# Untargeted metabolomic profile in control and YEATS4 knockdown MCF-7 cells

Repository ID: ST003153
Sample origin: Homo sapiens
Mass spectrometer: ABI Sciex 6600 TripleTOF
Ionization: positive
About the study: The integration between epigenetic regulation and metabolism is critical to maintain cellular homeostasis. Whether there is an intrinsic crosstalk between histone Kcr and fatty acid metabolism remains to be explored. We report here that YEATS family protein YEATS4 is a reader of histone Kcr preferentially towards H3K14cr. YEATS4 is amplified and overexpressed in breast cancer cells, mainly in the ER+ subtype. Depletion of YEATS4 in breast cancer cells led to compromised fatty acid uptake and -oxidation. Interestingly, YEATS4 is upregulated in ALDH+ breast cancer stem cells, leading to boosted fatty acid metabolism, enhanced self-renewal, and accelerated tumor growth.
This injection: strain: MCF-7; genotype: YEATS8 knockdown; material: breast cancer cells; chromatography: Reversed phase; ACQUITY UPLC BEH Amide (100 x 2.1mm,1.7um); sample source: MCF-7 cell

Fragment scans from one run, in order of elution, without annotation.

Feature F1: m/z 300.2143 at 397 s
Ion m/z | rel. int.
---: | ---:
70.065 | 1.000
203.108 | 0.371
241.161 | 0.281
112.091 | 0.215
58.070 | 0.108
86.060 | 0.108
98.062 | 0.108
114.103 | 0.108
144.106 | 0.108
189.098 | 0.108

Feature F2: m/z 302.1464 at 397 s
Ion m/z | rel. int.
---: | ---:
70.066 | 1.000
127.093 | 0.147
84.046 | 0.074
141.109 | 0.074
86.060 | 0.059
155.086 | 0.045
187.080 | 0.045
245.121 | 0.045

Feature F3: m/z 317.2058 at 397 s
Ion m/z | rel. int.
---: | ---:
147.084 | 1.000
70.069 | 0.900
116.072 | 0.443
158.095 | 0.443
115.090 | 0.333
119.092 | 0.333
175.121 | 0.333
255.118 | 0.333
88.088 | 0.222
127.088 | 0.222

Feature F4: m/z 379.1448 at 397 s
Ion m/z | rel. int.
---: | ---:
104.020 | 1.000
76.026 | 0.255
130.059 | 0.255
147.062 | 0.255
175.127 | 0.255
192.063 | 0.255
233.064 | 0.255
250.099 | 0.255
304.111 | 0.255
64.090 | 0.127

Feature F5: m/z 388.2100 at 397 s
Ion m/z | rel. int.
---: | ---:
129.056 | 1.000
111.049 | 0.496
175.127 | 0.496
197.111 | 0.397
289.173 | 0.397
70.069 | 0.298
87.059 | 0.298
140.084 | 0.298
255.122 | 0.298
370.193 | 0.298

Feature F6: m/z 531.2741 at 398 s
Ion m/z | rel. int.
---: | ---:
531.276 | 1.000
72.082 | 0.974
187.117 | 0.337
243.053 | 0.253
73.088 | 0.169
84.045 | 0.169
116.075 | 0.169
147.118 | 0.169
159.122 | 0.169
197.107 | 0.169

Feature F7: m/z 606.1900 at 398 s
Ion m/z | rel. int.
---: | ---:
171.080 | 1.000
72.083 | 0.667
368.033 | 0.667
399.106 | 0.667
436.111 | 0.667
531.338 | 0.667
40.944 | 0.333
105.126 | 0.333
137.091 | 0.333
138.037 | 0.333

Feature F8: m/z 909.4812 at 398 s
Ion m/z | rel. int.
---: | ---:
909.480 | 1.000
649.142 | 0.082
514.065 | 0.066
232.097 | 0.033
81.929 | 0.016
143.129 | 0.016
143.865 | 0.016
158.884 | 0.016
214.934 | 0.016
281.206 | 0.016

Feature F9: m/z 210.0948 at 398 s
Ion m/z | rel. int.
---: | ---:
59.053 | 1.000
110.077 | 0.667
54.907 | 0.333
57.037 | 0.333
64.911 | 0.333
72.031 | 0.333
88.076 | 0.333
95.062 | 0.333
118.039 | 0.333
134.910 | 0.333

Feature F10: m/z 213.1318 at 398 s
Ion m/z | rel. int.
---: | ---:
70.066 | 1.000
116.077 | 0.089

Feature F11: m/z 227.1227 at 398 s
Ion m/z | rel. int.
---: | ---:
110.074 | 1.000
122.074 | 0.137
156.084 | 0.109
95.060 | 0.075
83.061 | 0.065
164.083 | 0.045
93.045 | 0.039

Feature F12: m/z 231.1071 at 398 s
Ion m/z | rel. int.
---: | ---:
70.066 | 1.000

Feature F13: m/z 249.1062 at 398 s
Ion m/z | rel. int.
---: | ---:
70.067 | 1.000
84.044 | 0.231
102.058 | 0.112
74.063 | 0.084
112.044 | 0.084
56.054 | 0.056
100.026 | 0.056
120.070 | 0.056
178.063 | 0.056

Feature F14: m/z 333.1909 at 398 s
Ion m/z | rel. int.
---: | ---:
84.083 | 1.000
129.108 | 0.869
204.143 | 0.794
147.116 | 0.627
130.089 | 0.494
102.057 | 0.316
112.042 | 0.298
186.132 | 0.205
136.065 | 0.180
60.045 | 0.145

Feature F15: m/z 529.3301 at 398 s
Ion m/z | rel. int.
---: | ---:
529.328 | 1.000
84.083 | 0.159
129.107 | 0.159
147.116 | 0.119
186.128 | 0.119
204.143 | 0.080
211.127 | 0.080
213.133 | 0.080
228.155 | 0.080
291.177 | 0.080

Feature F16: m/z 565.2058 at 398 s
Ion m/z | rel. int.
---: | ---:
180.090 | 1.000
436.111 | 0.139
529.335 | 0.139
490.134 | 0.111
361.075 | 0.083
177.031 | 0.055
235.035 | 0.055
258.054 | 0.055
450.187 | 0.055

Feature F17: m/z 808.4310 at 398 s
Ion m/z | rel. int.
---: | ---:
808.427 | 1.000
180.098 | 0.040
130.027 | 0.010
167.116 | 0.010
196.090 | 0.010
209.184 | 0.010
330.075 | 0.010
398.217 | 0.010
436.093 | 0.010
565.165 | 0.010

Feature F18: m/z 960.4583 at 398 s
Ion m/z | rel. int.
---: | ---:
507.288 | 1.000
960.453 | 0.271
657.256 | 0.249
669.349 | 0.246
304.199 | 0.204
204.095 | 0.201
808.427 | 0.150
292.115 | 0.071
366.156 | 0.067
454.170 | 0.042

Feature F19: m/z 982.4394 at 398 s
Ion m/z | rel. int.
---: | ---:
982.433 | 1.000
960.458 | 0.218
507.301 | 0.208
304.197 | 0.066
657.245 | 0.066
669.334 | 0.066
691.323 | 0.066
204.095 | 0.033
292.117 | 0.033
722.832 | 0.033

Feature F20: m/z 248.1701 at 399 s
Ion m/z | rel. int.
---: | ---:
84.083 | 1.000
130.089 | 0.186
74.065 | 0.140
56.049 | 0.093
70.072 | 0.093
129.110 | 0.093
147.123 | 0.093
70.957 | 0.047
72.088 | 0.047
86.051 | 0.047

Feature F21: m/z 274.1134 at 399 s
Ion m/z | rel. int.
---: | ---:
169.065 | 1.000
199.077 | 0.886
171.080 | 0.621
125.078 | 0.345
153.070 | 0.315
84.046 | 0.215
99.061 | 0.215
56.051 | 0.129
102.057 | 0.129
145.064 | 0.129

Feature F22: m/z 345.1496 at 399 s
Ion m/z | rel. int.
---: | ---:
310.061 | 1.000
70.066 | 0.903
199.019 | 0.296
328.066 | 0.287
155.086 | 0.210
283.056 | 0.210
81.035 | 0.157
114.001 | 0.157
152.032 | 0.157
253.044 | 0.157

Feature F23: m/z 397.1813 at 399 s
Ion m/z | rel. int.
---: | ---:
100.078 | 1.000
136.065 | 0.066
250.108 | 0.066
70.071 | 0.050
50.964 | 0.033
72.045 | 0.033
110.074 | 0.033
130.056 | 0.033
248.067 | 0.033
251.118 | 0.033

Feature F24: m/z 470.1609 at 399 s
Ion m/z | rel. int.
---: | ---:
213.131 | 1.000
295.111 | 0.755
323.098 | 0.169
129.107 | 0.125
70.066 | 0.094
100.082 | 0.063
176.056 | 0.063
196.068 | 0.063
250.112 | 0.063
256.086 | 0.063

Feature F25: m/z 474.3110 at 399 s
Ion m/z | rel. int.
---: | ---:
474.309 | 1.000
129.105 | 0.120
323.189 | 0.069
189.166 | 0.067
212.144 | 0.035
230.164 | 0.035
70.066 | 0.027
84.080 | 0.027
130.092 | 0.027
295.113 | 0.027

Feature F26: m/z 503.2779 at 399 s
Ion m/z | rel. int.
---: | ---:
503.282 | 1.000
474.315 | 0.448
129.107 | 0.071
242.114 | 0.071
281.064 | 0.071
323.194 | 0.071
486.246 | 0.071
70.067 | 0.036
84.987 | 0.036
101.075 | 0.036

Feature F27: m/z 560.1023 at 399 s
Ion m/z | rel. int.
---: | ---:
136.065 | 1.000
348.082 | 0.868
428.054 | 0.339
97.028 | 0.098
232.095 | 0.098
336.115 | 0.049
347.013 | 0.049
460.084 | 0.049
503.282 | 0.049
524.074 | 0.049

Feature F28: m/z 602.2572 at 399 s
Ion m/z | rel. int.
---: | ---:
602.258 | 1.000
327.130 | 0.875
258.121 | 0.241
584.250 | 0.113
345.138 | 0.091
408.249 | 0.091
456.185 | 0.091
585.243 | 0.091
136.061 | 0.068
213.101 | 0.068

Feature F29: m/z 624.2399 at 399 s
Ion m/z | rel. int.
---: | ---:
624.232 | 1.000
602.262 | 0.208
327.140 | 0.141
408.258 | 0.105
221.093 | 0.070
258.126 | 0.070
478.161 | 0.070
83.943 | 0.035
213.090 | 0.035
217.006 | 0.035

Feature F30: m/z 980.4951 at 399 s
Ion m/z | rel. int.
---: | ---:
980.487 | 1.000
624.235 | 0.388
680.165 | 0.194
722.881 | 0.194
166.080 | 0.097
212.873 | 0.097
226.850 | 0.097
241.854 | 0.097
248.059 | 0.097
265.260 | 0.097

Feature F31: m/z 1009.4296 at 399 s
Ion m/z | rel. int.
---: | ---:
1009.433 | 1.000
980.461 | 0.049
81.092 | 0.032
980.984 | 0.032
184.061 | 0.016
185.117 | 0.016
232.901 | 0.016
236.155 | 0.016
262.035 | 0.016
330.080 | 0.016

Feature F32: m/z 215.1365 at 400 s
Ion m/z | rel. int.
---: | ---:
70.069 | 1.000
56.051 | 0.200
68.053 | 0.200
71.060 | 0.200
81.045 | 0.200
97.040 | 0.200
108.049 | 0.200
118.058 | 0.200
122.088 | 0.200
142.963 | 0.200

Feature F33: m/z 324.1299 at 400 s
Ion m/z | rel. int.
---: | ---:
177.040 | 1.000
131.046 | 0.845
178.040 | 0.652
195.082 | 0.652
186.026 | 0.522
92.019 | 0.391
130.054 | 0.391
243.057 | 0.391
289.079 | 0.391
324.129 | 0.391

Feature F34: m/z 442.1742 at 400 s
Ion m/z | rel. int.
---: | ---:
274.103 | 1.000
292.122 | 1.000
127.041 | 0.666
208.069 | 0.666
330.082 | 0.666
45.910 | 0.333
67.101 | 0.333
70.069 | 0.333
81.033 | 0.333
106.097 | 0.333

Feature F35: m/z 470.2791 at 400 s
Ion m/z | rel. int.
---: | ---:
213.129 | 1.000
129.104 | 0.373
295.101 | 0.321
355.205 | 0.152
208.065 | 0.114
238.076 | 0.114
337.200 | 0.114
70.071 | 0.076
116.072 | 0.076
176.064 | 0.076

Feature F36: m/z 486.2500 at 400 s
Ion m/z | rel. int.
---: | ---:
486.252 | 1.000
389.202 | 0.187
374.045 | 0.150
70.067 | 0.112
213.133 | 0.112
272.168 | 0.112
371.191 | 0.112
115.090 | 0.075
215.083 | 0.075
245.114 | 0.075

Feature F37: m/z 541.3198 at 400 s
Ion m/z | rel. int.
---: | ---:
541.326 | 1.000
213.133 | 0.440
129.105 | 0.352
426.262 | 0.352
329.199 | 0.264
70.067 | 0.176
200.147 | 0.176
233.119 | 0.176
298.148 | 0.176
311.190 | 0.176

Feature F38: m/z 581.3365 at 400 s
Ion m/z | rel. int.
---: | ---:
384.252 | 1.000
564.300 | 1.000
62.935 | 0.500
70.071 | 0.500
129.108 | 0.500
169.073 | 0.500
213.131 | 0.500
251.098 | 0.500
288.249 | 0.500
290.268 | 0.500

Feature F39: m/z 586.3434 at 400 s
Ion m/z | rel. int.
---: | ---:
586.338 | 1.000
180.094 | 0.346
341.194 | 0.173
386.252 | 0.173
440.217 | 0.173
457.287 | 0.173
41.982 | 0.086
70.065 | 0.086
110.071 | 0.086
116.075 | 0.086

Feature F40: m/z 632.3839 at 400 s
Ion m/z | rel. int.
---: | ---:
407.239 | 1.000
370.306 | 0.600
586.341 | 0.600
614.341 | 0.600
232.121 | 0.400
398.295 | 0.400
485.341 | 0.400
571.265 | 0.400
55.025 | 0.200
75.924 | 0.200

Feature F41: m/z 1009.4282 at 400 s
Ion m/z | rel. int.
---: | ---:
1009.437 | 1.000
510.766 | 0.022
632.394 | 0.022
817.659 | 0.022
906.706 | 0.022
115.004 | 0.011
175.146 | 0.011
221.120 | 0.011
226.118 | 0.011
249.020 | 0.011

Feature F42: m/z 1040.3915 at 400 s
Ion m/z | rel. int.
---: | ---:
1009.429 | 1.000
1009.228 | 0.121
42.950 | 0.060
74.107 | 0.060
92.081 | 0.060
113.911 | 0.060
135.899 | 0.060
244.165 | 0.060
245.062 | 0.060
316.998 | 0.060

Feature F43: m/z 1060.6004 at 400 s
Ion m/z | rel. int.
---: | ---:
1060.606 | 1.000
1040.586 | 0.077
1040.790 | 0.057
1040.178 | 0.038
1040.386 | 0.038
50.032 | 0.019
121.847 | 0.019
122.883 | 0.019
126.075 | 0.019
230.221 | 0.019

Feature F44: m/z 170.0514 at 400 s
Ion m/z | rel. int.
---: | ---:
124.091 | 1.000
83.064 | 0.708
96.071 | 0.572
109.081 | 0.203
97.080 | 0.191
81.048 | 0.129
56.052 | 0.108
68.052 | 0.086
95.064 | 0.083
125.076 | 0.049

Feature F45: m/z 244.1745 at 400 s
Ion m/z | rel. int.
---: | ---:
84.082 | 1.000
124.090 | 0.076
70.067 | 0.061
116.075 | 0.061
185.098 | 0.061
56.052 | 0.046
81.046 | 0.046
83.062 | 0.046
96.068 | 0.046
97.076 | 0.046

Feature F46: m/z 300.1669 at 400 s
Ion m/z | rel. int.
---: | ---:
70.065 | 1.000
203.106 | 0.539
241.172 | 0.190
170.088 | 0.093
45.035 | 0.062
84.084 | 0.062
112.087 | 0.062
171.092 | 0.062
223.087 | 0.062
265.113 | 0.062

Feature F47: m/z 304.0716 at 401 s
Ion m/z | rel. int.
---: | ---:
184.080 | 1.000
156.068 | 0.520
165.020 | 0.520
240.052 | 0.520
84.050 | 0.390
129.016 | 0.390
211.033 | 0.390
70.069 | 0.260
83.062 | 0.260
86.067 | 0.260

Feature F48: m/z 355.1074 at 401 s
Ion m/z | rel. int.
---: | ---:
124.008 | 1.000
263.035 | 1.000
163.044 | 0.750
209.033 | 0.750
84.050 | 0.500
123.024 | 0.500
130.052 | 0.500
145.061 | 0.500
181.065 | 0.500
217.033 | 0.500

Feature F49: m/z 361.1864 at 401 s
Ion m/z | rel. int.
---: | ---:
84.082 | 1.000
147.118 | 0.647
129.107 | 0.630
361.187 | 0.444
130.092 | 0.403
100.041 | 0.277
88.042 | 0.227
209.102 | 0.174
226.130 | 0.174
262.151 | 0.174

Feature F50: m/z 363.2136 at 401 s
Ion m/z | rel. int.
---: | ---:
84.084 | 1.000
147.116 | 0.750
40.961 | 0.500
70.069 | 0.500
89.047 | 0.500
125.006 | 0.500
129.105 | 0.500
130.083 | 0.500
136.068 | 0.500
226.122 | 0.500

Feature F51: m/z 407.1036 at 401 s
Ion m/z | rel. int.
---: | ---:
189.044 | 1.000
70.064 | 0.400
84.045 | 0.400
86.100 | 0.400
131.032 | 0.400
171.028 | 0.400
195.087 | 0.400
218.005 | 0.400
292.103 | 0.400
310.187 | 0.400

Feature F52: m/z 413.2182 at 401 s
Ion m/z | rel. int.
---: | ---:
227.116 | 1.000
298.155 | 1.000
70.065 | 0.667
116.075 | 0.667
141.105 | 0.667
187.120 | 0.667
199.108 | 0.667
247.110 | 0.667
316.158 | 0.667
59.897 | 0.333

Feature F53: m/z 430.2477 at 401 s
Ion m/z | rel. int.
---: | ---:
129.105 | 1.000
186.128 | 0.585
297.161 | 0.141
84.084 | 0.076
116.073 | 0.076
122.071 | 0.076
70.066 | 0.057
123.079 | 0.057
169.098 | 0.057
279.157 | 0.057

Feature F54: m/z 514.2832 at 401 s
Ion m/z | rel. int.
---: | ---:
514.282 | 1.000
129.105 | 0.258
186.128 | 0.193
297.171 | 0.193
70.067 | 0.129
175.121 | 0.129
206.063 | 0.129
308.111 | 0.129
371.213 | 0.129
385.261 | 0.129

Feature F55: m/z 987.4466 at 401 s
Ion m/z | rel. int.
---: | ---:
987.461 | 1.000
429.442 | 0.113
514.304 | 0.113
109.052 | 0.056
136.831 | 0.056
143.909 | 0.056
151.163 | 0.056
238.198 | 0.056
240.082 | 0.056
251.880 | 0.056

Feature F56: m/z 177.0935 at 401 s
Ion m/z | rel. int.
---: | ---:
71.070 | 1.000
70.067 | 0.747
85.043 | 0.170
114.083 | 0.170
134.098 | 0.170
83.060 | 0.114
43.057 | 0.057
47.063 | 0.057
55.022 | 0.057
57.046 | 0.057

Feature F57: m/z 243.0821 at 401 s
Ion m/z | rel. int.
---: | ---:
70.066 | 1.000
82.065 | 0.667
162.066 | 0.667
68.049 | 0.333
69.066 | 0.333
84.050 | 0.333
84.960 | 0.333
95.067 | 0.333
98.978 | 0.333
107.087 | 0.333

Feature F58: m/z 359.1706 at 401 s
Ion m/z | rel. int.
---: | ---:
70.067 | 1.000
88.077 | 0.477
212.109 | 0.230
102.055 | 0.138
116.073 | 0.138
130.055 | 0.138
141.107 | 0.138
155.093 | 0.138
229.128 | 0.138
262.113 | 0.138

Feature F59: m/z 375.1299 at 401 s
Ion m/z | rel. int.
---: | ---:
110.037 | 1.000
128.052 | 0.325
243.083 | 0.303
70.066 | 0.104
188.052 | 0.055
130.088 | 0.042
197.077 | 0.042
225.073 | 0.042
242.092 | 0.042

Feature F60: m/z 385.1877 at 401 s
Ion m/z | rel. int.
---: | ---:
70.067 | 1.000
270.120 | 0.537
116.073 | 0.494
134.033 | 0.314
136.066 | 0.203
288.127 | 0.124
155.081 | 0.103
198.134 | 0.102
231.107 | 0.100
196.066 | 0.080
